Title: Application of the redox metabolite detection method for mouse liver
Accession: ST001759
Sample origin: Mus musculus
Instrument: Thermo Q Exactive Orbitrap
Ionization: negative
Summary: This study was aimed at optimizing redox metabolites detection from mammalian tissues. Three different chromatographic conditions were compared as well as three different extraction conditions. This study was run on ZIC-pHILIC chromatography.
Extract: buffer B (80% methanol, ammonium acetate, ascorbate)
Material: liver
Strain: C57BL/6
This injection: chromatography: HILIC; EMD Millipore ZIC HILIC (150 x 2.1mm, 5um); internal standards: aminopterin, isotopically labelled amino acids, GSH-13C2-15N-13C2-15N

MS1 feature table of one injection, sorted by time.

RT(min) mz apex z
1.81 722.488 3.2e4 -
1.81 337.311 3.2e4 -
1.81 84.725 3.0e4 -
1.81 339.327 2.8e4 1
1.81 441.253 2.7e4 -
1.81 267.144 2.7e4 -
1.81 856.575 2.5e4 -
1.81 224.028 2.3e4 -
1.81 720.472 2.3e4 -
1.81 114.020 2.2e4 -
1.83 309.280 1.1e5 -
1.84 864.545 1.4e5 1
1.84 536.505 8.0e4 1
1.84 96.287 6.8e4 -
1.84 300.939 6.2e4 -
1.84 96.285 5.3e4 -
1.84 331.265 4.9e4 -
1.84 712.496 4.6e4 -
1.84 837.553 4.1e4 -
1.84 357.280 3.4e4 -
1.84 333.153 2.7e4 -
1.84 159.066 2.3e4 -
1.86 305.249 1.5e5 -
1.86 329.249 1.4e5 1
1.86 736.495 1.3e5 -
1.86 789.529 1.1e5 -
1.86 555.274 7.9e4 1
1.86 780.560 5.3e4 -
1.86 719.468 5.1e4 -
1.86 84.726 3.4e4 -
1.86 758.572 2.9e4 -
1.86 125.024 2.8e4 -
1.86 285.222 2.6e4 -
1.86 116.080 2.5e4 -
1.86 122.033 2.5e4 -
1.86 375.182 2.3e4 -
1.88 321.174 3.2e4 -
1.89 671.468 1.5e5 1
1.89 90.954 1.3e5 -
1.89 760.497 1.3e5 -
1.89 377.197 1.2e5 1
1.89 266.151 9.6e4 -
1.89 756.559 9.5e4 1
1.89 695.469 7.2e4 1
1.89 509.289 7.1e4 -
1.89 307.264 6.9e4 -
1.89 93.621 6.8e4 -
1.89 297.244 6.1e4 -
1.89 673.485 5.9e4 -
1.89 91.065 5.7e4 -
1.89 742.541 5.4e4 1
1.89 507.273 5.2e4 1
1.89 299.947 5.1e4 -
1.89 93.619 5.0e4 -
1.89 804.555 4.9e4 -
1.89 213.015 4.3e4 -
1.89 153.992 4.2e4 -
1.89 306.252 4.2e4 -
1.89 730.482 3.8e4 -
1.89 93.019 3.7e4 -
1.89 116.934 3.4e4 -
1.89 309.223 3.3e4 -
1.89 333.171 3.3e4 -
1.89 96.399 3.2e4 -
1.89 93.732 3.2e4 -
1.89 814.529 3.1e4 -
1.89 415.250 2.9e4 -
1.89 310.284 2.8e4 -
1.89 211.134 2.7e4 -
1.89 531.272 2.7e4 -
1.89 96.970 2.7e4 -
1.89 96.397 2.7e4 -
1.89 379.214 2.6e4 -
1.89 310.178 2.4e4 -
1.89 293.143 2.3e4 -
1.89 425.259 2.2e4 -
1.89 232.925 2.2e4 -
1.91 321.220 6.8e4 -
1.91 347.187 5.3e4 -
1.91 400.217 2.8e4 -
1.91 391.177 2.2e4 -
1.91 714.512 1.9e5 1
1.91 697.485 1.4e5 1
1.91 90.952 9.7e4 -
1.91 363.182 7.4e4 -
1.91 302.221 6.5e4 -
1.91 737.499 5.5e4 -
1.91 91.064 4.5e4 -
1.91 372.186 4.3e4 -
1.91 298.979 4.2e4 -
1.91 346.170 3.6e4 -
1.91 726.513 3.5e4 -
1.91 251.202 3.5e4 -
1.91 330.175 3.5e4 -
1.91 344.154 3.2e4 -
1.91 723.498 3.0e4 -
1.91 93.731 2.7e4 -
1.91 91.178 2.7e4 -
1.91 221.182 2.7e4 -
1.91 394.170 2.3e4 -
